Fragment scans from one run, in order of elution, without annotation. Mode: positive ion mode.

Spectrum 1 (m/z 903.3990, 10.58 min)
| Peak m/z | intensity |
| --- | --- |
| 158.0493 | 5 |
| 176.0602 | 5 |
| 202.0755 | 6 |
| 261.0555 | 4 |
| 272.0966 | 20 |
| 283.1125 | 5 |
| 290.1066 | 7 |
| 301.1232 | 100 |
| 319.1338 | 19 |
| 345.1126 | 10 |
| 363.1236 | 3 |
| 531.1923 | 13 |
| 571.2614 | 3 |
| 615.2506 | 68 |

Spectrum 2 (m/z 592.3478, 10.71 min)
| Peak m/z | intensity |
| --- | --- |
| 70.0660 | 100 |
| 86.0971 | 9 |
| 120.0814 | 4 |
| 195.1498 | 6 |
| 212.1037 | 7 |
| 222.1605 | 12 |
| 224.1037 | 17 |
| 229.1553 | 65 |
| 250.1553 | 12 |
| 309.1454 | 11 |
| 337.1879 | 10 |
| 364.1993 | 7 |
| 452.2508 | 12 |
| 565.3359 | 14 |

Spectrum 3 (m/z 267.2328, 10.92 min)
| Peak m/z | intensity |
| --- | --- |
| 55.0580 | 1 |
| 57.0708 | 2 |
| 64.9739 | 2 |
| 66.9065 | 2 |
| 69.9081 | 2 |
| 70.9606 | 2 |
| 98.0145 | 2 |
| 120.0815 | 4 |
| 136.0761 | 4 |
| 203.0798 | 4 |
| 222.1287 | 3 |
| 267.2325 | 100 |

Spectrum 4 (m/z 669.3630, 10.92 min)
| Peak m/z | intensity |
| --- | --- |
| 70.0660 | 48 |
| 72.0817 | 9 |
| 98.0608 | 2 |
| 126.0557 | 5 |
| 195.1133 | 2 |
| 197.1293 | 2 |
| 263.1399 | 46 |
| 360.1928 | 100 |

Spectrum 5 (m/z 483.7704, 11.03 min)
| Peak m/z | intensity |
| --- | --- |
| 70.0660 | 100 |
| 72.0816 | 7 |
| 120.0814 | 4 |
| 140.0709 | 4 |
| 169.1340 | 15 |
| 185.0925 | 4 |
| 197.1290 | 11 |
| 263.1399 | 23 |
| 294.1815 | 4 |
| 296.1977 | 12 |
| 310.1408 | 4 |
| 360.1928 | 19 |
| 395.2661 | 11 |
| 409.2095 | 7 |

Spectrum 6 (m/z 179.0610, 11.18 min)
| Peak m/z | intensity |
| --- | --- |
| 98.9761 | 9 |
| 101.0091 | 13 |
| 104.9640 | 61 |
| 119.0195 | 34 |
| 122.9745 | 23 |
| 132.9587 | 71 |
| 133.0350 | 100 |
| 133.0653 | 13 |
| 137.0302 | 7 |
| 146.9743 | 28 |
| 150.9693 | 51 |
| 151.0457 | 21 |
| 151.0758 | 8 |
| 164.9850 | 35 |

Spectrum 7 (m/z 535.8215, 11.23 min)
| Peak m/z | intensity |
| --- | --- |
| 70.0660 | 57 |
| 86.0972 | 14 |
| 98.0606 | 2 |
| 126.0555 | 4 |
| 183.1132 | 4 |
| 195.1133 | 4 |
| 229.1553 | 60 |
| 308.1609 | 3 |
| 326.2082 | 100 |

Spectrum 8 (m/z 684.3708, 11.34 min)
| Peak m/z | intensity |
| --- | --- |
| 70.0660 | 22 |
| 114.8889 | 5 |
| 182.0635 | 6 |
| 246.9234 | 6 |
| 247.2126 | 7 |
| 258.8972 | 7 |
| 370.3823 | 7 |
| 373.8660 | 7 |
| 475.2196 | 8 |
| 558.2915 | 23 |
| 574.2876 | 12 |
| 604.0032 | 7 |
| 657.3605 | 51 |
| 684.3709 | 100 |

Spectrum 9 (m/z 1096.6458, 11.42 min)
| Peak m/z | intensity |
| --- | --- |
| 169.1340 | 10 |
| 197.1294 | 6 |
| 296.1974 | 6 |
| 360.1930 | 12 |
| 376.2232 | 9 |
| 383.8671 | 3 |
| 409.2099 | 4 |
| 473.2774 | 100 |
| 525.3030 | 3 |
| 606.3605 | 14 |
| 624.3731 | 15 |
| 971.2871 | 3 |
| 1070.3143 | 3 |
| 1093.5265 | 3 |

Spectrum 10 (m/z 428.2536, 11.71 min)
| Peak m/z | intensity |
| --- | --- |
| 70.0661 | 100 |
| 71.0694 | 2 |
| 72.0817 | 13 |
| 86.0974 | 2 |
| 135.0773 | 2 |
| 169.1340 | 7 |
| 197.1294 | 7 |
| 263.1400 | 14 |
| 296.1982 | 4 |
| 298.1772 | 9 |
| 360.1925 | 6 |
| 397.2455 | 4 |

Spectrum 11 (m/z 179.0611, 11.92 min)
| Peak m/z | intensity |
| --- | --- |
| 98.9761 | 10 |
| 101.0090 | 19 |
| 104.9640 | 63 |
| 115.0245 | 13 |
| 116.9863 | 13 |
| 119.0195 | 39 |
| 122.9746 | 27 |
| 132.9587 | 61 |
| 133.0350 | 100 |
| 146.9743 | 34 |
| 150.9693 | 69 |
| 151.0455 | 21 |
| 164.9850 | 38 |
| 179.0649 | 9 |

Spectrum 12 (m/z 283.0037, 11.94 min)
| Peak m/z | intensity |
| --- | --- |
| 189.0122 | 5 |
| 211.0126 | 3 |
| 217.0436 | 5 |
| 220.9844 | 6 |
| 235.0002 | 7 |
| 236.0079 | 93 |
| 250.0239 | 6 |
| 251.0476 | 2 |
| 252.9568 | 5 |
| 255.9926 | 21 |
| 267.9799 | 16 |
| 283.0035 | 100 |

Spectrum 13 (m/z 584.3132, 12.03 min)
| Peak m/z | intensity |
| --- | --- |
| 66.8959 | 3 |
| 70.0660 | 76 |
| 86.0972 | 47 |
| 116.0713 | 4 |
| 183.1502 | 4 |
| 195.1135 | 4 |
| 229.1553 | 79 |
| 263.1398 | 7 |
| 326.2083 | 100 |
| 350.2886 | 3 |
| 360.1943 | 10 |
| 379.7384 | 3 |
| 477.1451 | 3 |
| 515.4033 | 4 |

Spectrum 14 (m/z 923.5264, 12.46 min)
| Peak m/z | intensity |
| --- | --- |
| 70.0660 | 26 |
| 157.1661 | 4 |
| 221.1290 | 27 |
| 249.1242 | 44 |
| 263.1398 | 42 |
| 348.1923 | 39 |
| 360.1929 | 100 |
| 424.1620 | 4 |
| 447.2613 | 28 |
| 459.2614 | 6 |
| 460.9925 | 4 |
| 491.8716 | 5 |
| 546.3306 | 33 |
| 819.4714 | 4 |

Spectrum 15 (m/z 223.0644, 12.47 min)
| Peak m/z | intensity |
| --- | --- |
| 73.0477 | 4 |
| 91.0581 | 4 |
| 98.9760 | 100 |
| 116.9865 | 54 |
| 134.9969 | 18 |
| 158.9972 | 5 |
| 177.0076 | 40 |
| 195.0185 | 8 |
| 207.0321 | 8 |
| 209.0122 | 6 |
| 223.0642 | 52 |

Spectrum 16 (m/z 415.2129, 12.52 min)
| Peak m/z | intensity |
| --- | --- |
| 70.0661 | 33 |
| 105.0114 | 6 |
| 119.0860 | 100 |
| 121.0992 | 7 |
| 164.2052 | 7 |
| 169.2026 | 7 |
| 301.0055 | 8 |
| 311.0510 | 8 |
| 369.1437 | 10 |
| 387.1526 | 70 |
| 395.8017 | 8 |
| 405.1640 | 13 |

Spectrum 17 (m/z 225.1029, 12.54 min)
| Peak m/z | intensity |
| --- | --- |
| 179.0609 | 15 |
| 207.0559 | 100 |
| 225.1026 | 8 |

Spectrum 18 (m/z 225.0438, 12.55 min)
| Peak m/z | intensity |
| --- | --- |
| 100.1126 | 1 |
| 142.0656 | 5 |
| 170.0970 | 2 |
| 179.0612 | 5 |
| 180.0814 | 2 |
| 183.0919 | 2 |
| 197.1079 | 2 |
| 207.0339 | 2 |
| 207.0559 | 54 |
| 209.0289 | 5 |
| 211.0090 | 5 |
| 225.0437 | 100 |

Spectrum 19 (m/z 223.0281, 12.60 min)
| Peak m/z | intensity |
| --- | --- |
| 73.0476 | 34 |
| 91.0580 | 17 |
| 98.9760 | 54 |
| 116.9865 | 23 |
| 158.9968 | 7 |
| 177.0074 | 12 |
| 207.0325 | 78 |
| 209.0121 | 100 |
| 210.9910 | 6 |

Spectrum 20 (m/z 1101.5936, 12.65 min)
| Peak m/z | intensity |
| --- | --- |
| 155.0822 | 8 |
| 280.1493 | 4 |
| 303.0627 | 4 |
| 312.1566 | 6 |
| 461.7111 | 4 |
| 557.3084 | 6 |
| 638.4803 | 4 |
| 741.7160 | 4 |
| 791.0366 | 4 |
| 841.4442 | 6 |
| 944.4883 | 6 |
| 988.5099 | 15 |
| 1084.5549 | 34 |
| 1101.5989 | 100 |

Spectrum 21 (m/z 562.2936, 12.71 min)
| Peak m/z | intensity |
| --- | --- |
| 70.0661 | 100 |
| 86.0974 | 7 |
| 346.1708 | 6 |
| 395.1989 | 18 |
| 430.6906 | 8 |
| 441.7172 | 28 |
| 442.2206 | 21 |
| 505.7495 | 9 |
| 525.7648 | 23 |
| 526.2637 | 18 |
| 530.2789 | 21 |
| 530.7781 | 8 |
| 548.2560 | 6 |
| 562.2952 | 81 |

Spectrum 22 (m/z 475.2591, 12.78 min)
| Peak m/z | intensity |
| --- | --- |
| 98.9760 | 83 |
| 116.9865 | 37 |
| 134.9969 | 11 |
| 185.0855 | 11 |
| 203.0962 | 36 |
| 209.0854 | 7 |
| 227.0961 | 69 |
| 245.1066 | 50 |
| 263.1173 | 19 |
| 269.1068 | 12 |
| 287.1173 | 100 |
| 305.1279 | 99 |
| 313.2054 | 10 |
| 373.2260 | 8 |

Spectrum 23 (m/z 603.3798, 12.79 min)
| Peak m/z | intensity |
| --- | --- |
| 98.9761 | 69 |
| 116.9866 | 33 |
| 134.9968 | 10 |
| 185.0858 | 13 |
| 203.0962 | 37 |
| 227.0961 | 59 |
| 245.1068 | 54 |
| 263.1178 | 15 |
| 269.1067 | 17 |
| 287.1174 | 98 |
| 305.1281 | 100 |
| 313.2058 | 13 |
| 415.2385 | 12 |
| 433.2489 | 13 |

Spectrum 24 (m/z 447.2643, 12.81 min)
| Peak m/z | intensity |
| --- | --- |
| 56.9657 | 13 |
| 98.9760 | 70 |
| 116.9865 | 44 |
| 134.9969 | 17 |
| 185.0854 | 16 |
| 203.0961 | 48 |
| 221.1066 | 10 |
| 227.0961 | 70 |
| 245.1068 | 64 |
| 263.1171 | 20 |
| 269.1067 | 12 |
| 287.1173 | 100 |
| 305.1281 | 100 |
| 313.2060 | 14 |

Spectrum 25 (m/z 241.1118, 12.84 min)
| Peak m/z | intensity |
| --- | --- |
| 56.9658 | 15 |
| 57.0708 | 4 |
| 69.0707 | 4 |
| 93.0707 | 4 |
| 135.1172 | 3 |
| 209.0720 | 4 |
| 211.8504 | 2 |
| 223.0509 | 100 |
| 227.0229 | 8 |
| 227.0960 | 35 |
| 229.0014 | 5 |

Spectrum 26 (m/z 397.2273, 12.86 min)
| Peak m/z | intensity |
| --- | --- |
| 56.9657 | 7 |
| 62.9826 | 6 |
| 70.0659 | 7 |
| 209.0850 | 11 |
| 227.0960 | 100 |
| 233.1130 | 35 |
| 245.1067 | 52 |
| 263.1177 | 2 |
| 269.1067 | 2 |
| 280.1447 | 3 |
| 379.2162 | 7 |
| 397.2268 | 10 |

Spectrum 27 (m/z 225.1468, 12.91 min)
| Peak m/z | intensity |
| --- | --- |
| 179.0610 | 10 |
| 207.0559 | 100 |
| 225.1482 | 18 |

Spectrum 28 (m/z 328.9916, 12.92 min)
| Peak m/z | intensity |
| --- | --- |
| 98.9849 | 45 |
| 232.9847 | 3 |
| 249.0152 | 8 |
| 263.0307 | 14 |
| 265.9646 | 5 |
| 266.9716 | 10 |
| 279.9805 | 4 |
| 280.9881 | 10 |
| 281.9956 | 70 |
| 286.9568 | 6 |
| 296.0114 | 3 |
| 298.9443 | 9 |
| 313.9677 | 17 |
| 328.9913 | 100 |

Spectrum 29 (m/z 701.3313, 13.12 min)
| Peak m/z | intensity |
| --- | --- |
| 70.0660 | 100 |
| 183.1499 | 3 |
| 217.1341 | 2 |
| 229.1551 | 79 |
| 244.3045 | 2 |
| 315.3417 | 2 |
| 326.1141 | 16 |
| 388.2450 | 3 |
| 390.6902 | 2 |
| 445.1872 | 3 |
| 653.7173 | 2 |

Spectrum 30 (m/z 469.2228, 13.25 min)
| Peak m/z | intensity |
| --- | --- |
| 59.0105 | 8 |
| 71.0984 | 7 |
| 231.1250 | 10 |
| 255.1026 | 8 |
| 279.1020 | 32 |
| 297.1127 | 100 |
| 311.9253 | 8 |
| 315.1230 | 8 |
| 323.6533 | 7 |
| 341.1042 | 11 |
| 359.1146 | 28 |
| 368.0467 | 8 |
| 437.1936 | 37 |
| 469.2255 | 32 |

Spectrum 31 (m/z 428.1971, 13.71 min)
| Peak m/z | intensity |
| --- | --- |
| 70.0660 | 2 |
| 144.0446 | 6 |
| 160.0761 | 62 |
| 161.9126 | 1 |
| 174.0557 | 2 |
| 197.0090 | 1 |
| 241.1343 | 11 |
| 243.0919 | 2 |
| 257.1074 | 2 |
| 284.1181 | 2 |
| 346.1962 | 2 |
| 368.1750 | 3 |
| 416.5132 | 1 |
| 428.1978 | 100 |

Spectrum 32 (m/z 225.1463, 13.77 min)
| Peak m/z | intensity |
| --- | --- |
| 57.0708 | 7 |
| 179.0611 | 13 |
| 197.0717 | 2 |
| 207.0559 | 100 |
| 225.1489 | 81 |

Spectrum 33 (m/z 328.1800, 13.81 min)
| Peak m/z | intensity |
| --- | --- |
| 56.9657 | 3 |
| 200.0966 | 21 |
| 203.0960 | 7 |
| 218.1070 | 59 |
| 228.1277 | 8 |
| 236.1173 | 11 |
| 246.1383 | 15 |
| 268.1589 | 9 |
| 270.1750 | 7 |
| 286.1700 | 10 |
| 288.1858 | 20 |
| 296.1537 | 9 |
| 306.1966 | 5 |
| 314.1646 | 100 |

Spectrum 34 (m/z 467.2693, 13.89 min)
| Peak m/z | intensity |
| --- | --- |
| 56.9656 | 4 |
| 98.9761 | 77 |
| 116.9865 | 40 |
| 134.9969 | 16 |
| 193.0903 | 7 |
| 209.1221 | 7 |
| 211.1011 | 89 |
| 227.1315 | 4 |
| 229.1116 | 43 |
| 253.1117 | 61 |
| 271.1223 | 41 |
| 313.1329 | 100 |
| 331.1442 | 17 |
| 347.2271 | 17 |

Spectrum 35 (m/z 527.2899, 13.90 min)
| Peak m/z | intensity |
| --- | --- |
| 98.9760 | 63 |
| 116.9865 | 30 |
| 134.9970 | 8 |
| 193.0904 | 4 |
| 211.1011 | 53 |
| 229.1119 | 22 |
| 235.1010 | 4 |
| 253.1118 | 36 |
| 271.1223 | 19 |
| 289.1329 | 6 |
| 313.1329 | 100 |
| 331.1436 | 18 |
| 347.2258 | 9 |
| 407.2482 | 3 |

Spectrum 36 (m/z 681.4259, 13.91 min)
| Peak m/z | intensity |
| --- | --- |
| 98.9761 | 38 |
| 116.9863 | 19 |
| 149.9057 | 4 |
| 211.1014 | 53 |
| 229.1115 | 32 |
| 253.1117 | 38 |
| 271.1227 | 20 |
| 284.0088 | 5 |
| 313.1332 | 100 |
| 331.1425 | 17 |
| 345.1609 | 5 |
| 347.2269 | 7 |
| 386.7622 | 4 |
| 437.9620 | 4 |

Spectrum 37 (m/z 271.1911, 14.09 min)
| Peak m/z | intensity |
| --- | --- |
| 57.0707 | 6 |
| 126.0919 | 40 |
| 135.0391 | 7 |
| 146.0244 | 7 |
| 155.1902 | 6 |
| 169.9567 | 6 |
| 177.8315 | 8 |
| 189.8937 | 8 |
| 206.0803 | 8 |
| 228.8570 | 8 |
| 242.9130 | 8 |
| 253.0981 | 50 |
| 256.1212 | 100 |

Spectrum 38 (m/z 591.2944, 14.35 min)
| Peak m/z | intensity |
| --- | --- |
| 67.0378 | 4 |
| 70.0661 | 70 |
| 71.0594 | 4 |
| 135.8189 | 5 |
| 169.1319 | 5 |
| 229.1552 | 100 |
| 239.2399 | 7 |
| 268.0723 | 34 |
| 291.0990 | 5 |
| 335.1517 | 46 |
| 351.9649 | 5 |
| 448.9870 | 5 |
| 585.1789 | 7 |

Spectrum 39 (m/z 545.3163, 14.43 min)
| Peak m/z | intensity |
| --- | --- |
| 116.1182 | 3 |
| 158.0624 | 4 |
| 175.9798 | 4 |
| 195.0520 | 5 |
| 234.7752 | 4 |
| 276.9239 | 4 |
| 317.1436 | 5 |
| 335.1538 | 100 |
| 353.1645 | 21 |
| 370.4154 | 4 |
| 377.1642 | 15 |
| 545.3181 | 5 |

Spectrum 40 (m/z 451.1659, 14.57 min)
| Peak m/z | intensity |
| --- | --- |
| 83.0500 | 45 |
| 117.0104 | 24 |
| 135.0211 | 9 |
| 147.0207 | 9 |
| 165.0314 | 39 |
| 175.0159 | 57 |
| 231.0783 | 12 |
| 275.0685 | 13 |
| 331.1308 | 97 |
| 339.0396 | 19 |
| 377.0914 | 48 |
| 387.1937 | 11 |
| 395.1023 | 100 |
| 451.1648 | 10 |

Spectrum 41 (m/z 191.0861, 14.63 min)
| Peak m/z | intensity |
| --- | --- |
| 98.9760 | 83 |
| 116.9865 | 49 |
| 134.9969 | 23 |
| 135.1172 | 2 |
| 163.0506 | 2 |
| 177.0075 | 5 |
| 191.0861 | 100 |

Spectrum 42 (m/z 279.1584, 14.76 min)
| Peak m/z | intensity |
| --- | --- |
| 57.0708 | 27 |
| 67.0551 | 8 |
| 81.0708 | 9 |
| 95.0861 | 8 |
| 109.1016 | 4 |
| 121.1012 | 2 |
| 123.1174 | 3 |
| 133.0656 | 3 |
| 149.0238 | 100 |
| 219.0576 | 3 |
| 261.2223 | 2 |
| 279.1574 | 44 |

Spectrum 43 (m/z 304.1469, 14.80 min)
| Peak m/z | intensity |
| --- | --- |
| 57.0707 | 2 |
| 58.0661 | 12 |
| 69.0707 | 1 |
| 91.0550 | 32 |
| 98.9761 | 3 |
| 175.0161 | 7 |
| 184.0764 | 1 |
| 193.0299 | 5 |
| 206.0376 | 3 |
| 212.2379 | 19 |
| 219.0453 | 4 |
| 220.0527 | 1 |
| 231.0784 | 8 |
| 304.1471 | 100 |

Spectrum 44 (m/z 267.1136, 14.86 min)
| Peak m/z | intensity |
| --- | --- |
| 63.9856 | 4 |
| 71.9073 | 5 |
| 81.0708 | 6 |
| 89.9219 | 5 |
| 95.0864 | 6 |
| 98.9848 | 85 |
| 267.1129 | 100 |

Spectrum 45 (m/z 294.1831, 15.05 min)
| Peak m/z | intensity |
| --- | --- |
| 205.0868 | 4 |
| 219.1019 | 4 |
| 233.1176 | 3 |
| 261.1492 | 98 |
| 276.1727 | 100 |
| 294.1832 | 48 |

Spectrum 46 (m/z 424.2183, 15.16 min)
| Peak m/z | intensity |
| --- | --- |
| 95.8659 | 4 |
| 110.9033 | 4 |
| 124.9275 | 5 |
| 148.1613 | 5 |
| 208.0855 | 5 |
| 313.6583 | 6 |
| 339.3004 | 5 |
| 369.0125 | 5 |
| 384.2389 | 5 |
| 424.2186 | 100 |

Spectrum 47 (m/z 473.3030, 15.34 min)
| Peak m/z | intensity |
| --- | --- |
| 127.8419 | 2 |
| 139.0109 | 2 |
| 178.8917 | 2 |
| 206.0464 | 62 |
| 268.2643 | 100 |
| 274.2730 | 2 |
| 303.7458 | 3 |
| 335.3040 | 13 |
| 473.3049 | 27 |

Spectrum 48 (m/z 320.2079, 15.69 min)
| Peak m/z | intensity |
| --- | --- |
| 137.0088 | 3 |
| 153.0038 | 12 |
| 155.0194 | 3 |
| 171.0143 | 19 |
| 219.0870 | 8 |
| 221.1031 | 10 |
| 237.0978 | 31 |
| 285.1702 | 9 |
| 303.1812 | 100 |

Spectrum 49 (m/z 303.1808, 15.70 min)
| Peak m/z | intensity |
| --- | --- |
| 137.0088 | 7 |
| 153.0038 | 36 |
| 153.0399 | 5 |
| 155.0195 | 18 |
| 167.0192 | 4 |
| 169.0354 | 6 |
| 171.0145 | 94 |
| 185.0303 | 6 |
| 219.0873 | 9 |
| 221.1030 | 22 |
| 237.0979 | 69 |
| 237.1339 | 6 |
| 285.1703 | 9 |
| 303.1814 | 100 |

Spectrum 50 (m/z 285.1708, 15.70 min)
| Peak m/z | intensity |
| --- | --- |
| 137.0089 | 9 |
| 153.0038 | 34 |
| 155.0195 | 19 |
| 171.0145 | 100 |
| 219.0872 | 8 |
| 221.1030 | 13 |
| 237.0979 | 43 |
| 267.1135 | 11 |
| 285.1705 | 2 |

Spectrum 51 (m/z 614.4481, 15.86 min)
| Peak m/z | intensity |
| --- | --- |
| 55.8949 | 4 |
| 59.9923 | 3 |
| 164.8846 | 4 |
| 227.2011 | 10 |
| 254.1702 | 5 |
| 265.0538 | 4 |
| 308.3392 | 4 |
| 317.2093 | 58 |
| 318.2127 | 75 |
| 319.2268 | 75 |
| 320.2293 | 100 |
| 482.5544 | 5 |
| 543.6544 | 5 |

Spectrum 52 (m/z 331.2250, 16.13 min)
| Peak m/z | intensity |
| --- | --- |
| 59.0545 | 3 |
| 100.9760 | 3 |
| 111.1133 | 3 |
| 147.1311 | 3 |
| 167.0195 | 4 |
| 185.0306 | 3 |
| 235.1187 | 17 |
| 263.9256 | 3 |
| 317.1967 | 37 |
| 329.2394 | 3 |
| 331.2255 | 100 |

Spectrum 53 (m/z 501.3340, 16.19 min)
| Peak m/z | intensity |
| --- | --- |
| 95.0863 | 4 |
| 206.0466 | 55 |
| 296.2953 | 100 |
| 328.2050 | 4 |
| 347.2996 | 4 |
| 363.3358 | 6 |
| 365.1400 | 4 |
| 387.8240 | 5 |
| 401.0586 | 4 |
| 501.3333 | 24 |

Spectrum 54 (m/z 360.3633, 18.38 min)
| Peak m/z | intensity |
| --- | --- |
| 58.0661 | 13 |
| 70.0662 | 3 |
| 88.8825 | 2 |
| 91.0550 | 30 |
| 110.8695 | 2 |
| 133.1093 | 2 |
| 154.1553 | 2 |
| 161.9155 | 2 |
| 268.3004 | 21 |
| 332.1964 | 2 |
| 336.9355 | 2 |
| 343.6722 | 2 |
| 352.4263 | 2 |
| 360.3634 | 100 |

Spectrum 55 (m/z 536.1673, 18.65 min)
| Peak m/z | intensity |
| --- | --- |
| 73.0477 | 15 |
| 91.0582 | 12 |
| 149.0453 | 22 |
| 167.0561 | 31 |
| 223.0645 | 5 |
| 225.0430 | 2 |
| 239.0959 | 9 |
| 281.0512 | 16 |
| 283.0310 | 5 |
| 299.0624 | 100 |
| 344.9772 | 15 |
| 359.0295 | 8 |
| 415.0379 | 17 |
| 503.1073 | 5 |

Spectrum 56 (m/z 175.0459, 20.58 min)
| Peak m/z | intensity |
| --- | --- |
| 98.9761 | 4 |
| 101.0090 | 20 |
| 116.9865 | 3 |
| 119.0195 | 100 |
| 133.0350 | 4 |
| 137.0299 | 25 |
| 161.0299 | 14 |
| 161.0404 | 3 |

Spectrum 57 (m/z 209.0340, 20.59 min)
| Peak m/z | intensity |
| --- | --- |
| 56.9657 | 2 |
| 98.9760 | 100 |
| 103.0066 | 7 |
| 116.9865 | 59 |
| 121.0171 | 25 |
| 134.9969 | 21 |
| 139.0274 | 6 |
| 163.0275 | 31 |
| 176.9900 | 18 |
| 177.0074 | 10 |
| 181.0379 | 16 |
| 181.0456 | 2 |
| 181.0975 | 3 |
| 195.0003 | 24 |

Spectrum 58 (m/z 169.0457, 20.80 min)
| Peak m/z | intensity |
| --- | --- |
| 70.0660 | 4 |
| 88.9691 | 2 |
| 104.9640 | 9 |
| 106.9477 | 2 |
| 118.9796 | 2 |
| 122.9425 | 9 |
| 136.9588 | 4 |
| 136.9899 | 3 |
| 137.0193 | 19 |
| 154.9641 | 3 |
| 155.0300 | 100 |
| 169.0457 | 3 |

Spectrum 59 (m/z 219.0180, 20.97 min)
| Peak m/z | intensity |
| --- | --- |
| 95.0498 | 20 |
| 98.9759 | 41 |
| 116.9865 | 21 |
| 122.9425 | 5 |
| 134.9969 | 5 |
| 141.0009 | 18 |
| 154.9684 | 20 |
| 162.9592 | 5 |
| 168.9486 | 12 |
| 172.9793 | 13 |
| 175.0017 | 23 |
| 187.0026 | 11 |
| 190.9964 | 29 |
| 205.0124 | 100 |

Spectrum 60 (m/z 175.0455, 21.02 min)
| Peak m/z | intensity |
| --- | --- |
| 90.9484 | 5 |
| 98.9760 | 9 |
| 101.0090 | 22 |
| 119.0195 | 100 |
| 124.9393 | 8 |
| 128.9642 | 7 |
| 132.9587 | 69 |
| 137.0299 | 23 |
| 142.9497 | 5 |
| 146.9747 | 18 |
| 150.9692 | 71 |
| 160.9905 | 5 |
| 161.0300 | 16 |
| 161.0410 | 5 |

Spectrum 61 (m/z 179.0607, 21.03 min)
| Peak m/z | intensity |
| --- | --- |
| 70.9587 | 5 |
| 72.9379 | 7 |
| 90.9484 | 8 |
| 101.0090 | 5 |
| 102.9483 | 5 |
| 104.9640 | 97 |
| 119.0195 | 14 |
| 122.9744 | 34 |
| 132.9587 | 100 |
| 133.0350 | 32 |
| 146.9743 | 40 |
| 150.9692 | 84 |
| 151.0455 | 7 |
| 164.9849 | 45 |

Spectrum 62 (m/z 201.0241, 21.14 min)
| Peak m/z | intensity |
| --- | --- |
| 130.9823 | 9 |
| 144.9979 | 100 |
| 155.0300 | 9 |
| 158.9635 | 3 |
| 159.0135 | 2 |
| 168.9980 | 15 |
| 172.9528 | 4 |
| 187.0086 | 88 |

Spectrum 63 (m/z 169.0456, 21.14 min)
| Peak m/z | intensity |
| --- | --- |
| 70.0660 | 8 |
| 104.9639 | 8 |
| 113.0195 | 3 |
| 118.9796 | 2 |
| 122.9423 | 5 |
| 136.9539 | 4 |
| 136.9897 | 3 |
| 137.0193 | 21 |
| 144.9978 | 6 |
| 154.9645 | 2 |
| 155.0299 | 100 |
| 169.0455 | 2 |

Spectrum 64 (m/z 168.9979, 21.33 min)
| Peak m/z | intensity |
| --- | --- |
| 70.0660 | 24 |
| 98.9760 | 4 |
| 100.9722 | 5 |
| 104.9639 | 8 |
| 122.9423 | 4 |
| 130.9822 | 4 |
| 132.9588 | 4 |
| 136.9543 | 8 |
| 137.0193 | 24 |
| 141.1025 | 5 |
| 144.9979 | 18 |
| 150.9689 | 5 |
| 154.9650 | 5 |
| 155.0299 | 100 |

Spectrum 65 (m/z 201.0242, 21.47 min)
| Peak m/z | intensity |
| --- | --- |
| 86.0972 | 3 |
| 126.9874 | 2 |
| 130.9823 | 9 |
| 144.9979 | 100 |
| 168.9980 | 21 |
| 187.0086 | 93 |

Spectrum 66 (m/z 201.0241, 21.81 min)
| Peak m/z | intensity |
| --- | --- |
| 86.0972 | 2 |
| 126.9874 | 2 |
| 130.9823 | 9 |
| 144.9979 | 100 |
| 158.9772 | 2 |
| 164.9528 | 2 |
| 168.9980 | 17 |
| 187.0087 | 94 |

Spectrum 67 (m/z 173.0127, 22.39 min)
| Peak m/z | intensity |
| --- | --- |
| 98.9759 | 11 |
| 111.0445 | 3 |
| 112.9916 | 7 |
| 116.9669 | 13 |
| 116.9865 | 7 |
| 122.9423 | 6 |
| 130.9823 | 100 |
| 134.9971 | 7 |
| 144.9978 | 20 |
| 145.0767 | 3 |
| 154.9823 | 3 |
| 155.0707 | 4 |
| 156.9980 | 9 |
| 159.0136 | 100 |

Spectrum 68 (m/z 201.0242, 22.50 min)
| Peak m/z | intensity |
| --- | --- |
| 130.9824 | 9 |
| 144.9980 | 100 |
| 168.9980 | 20 |
| 187.0087 | 96 |

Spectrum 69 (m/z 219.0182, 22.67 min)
| Peak m/z | intensity |
| --- | --- |
| 95.0498 | 4 |
| 98.9760 | 100 |
| 116.9865 | 66 |
| 120.0813 | 3 |
| 132.9590 | 3 |
| 134.9969 | 30 |
| 141.0007 | 3 |
| 153.0078 | 2 |
| 155.0818 | 3 |
| 168.9485 | 3 |
| 177.0077 | 19 |
| 177.0341 | 19 |
| 191.9720 | 4 |
| 195.0182 | 3 |

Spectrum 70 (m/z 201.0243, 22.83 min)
| Peak m/z | intensity |
| --- | --- |
| 130.9823 | 10 |
| 144.9979 | 100 |
| 168.9980 | 21 |
| 187.0086 | 96 |
| 201.0244 | 2 |

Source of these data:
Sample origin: Pseudomonas plecoglossicida
Acquired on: Q Exactive
Preparation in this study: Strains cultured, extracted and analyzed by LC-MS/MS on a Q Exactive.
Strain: YNA158
Title: Tiny Earth JGI strains Batch 1
Tags: Tiny Earth, JGI, Antibiotic Discovery
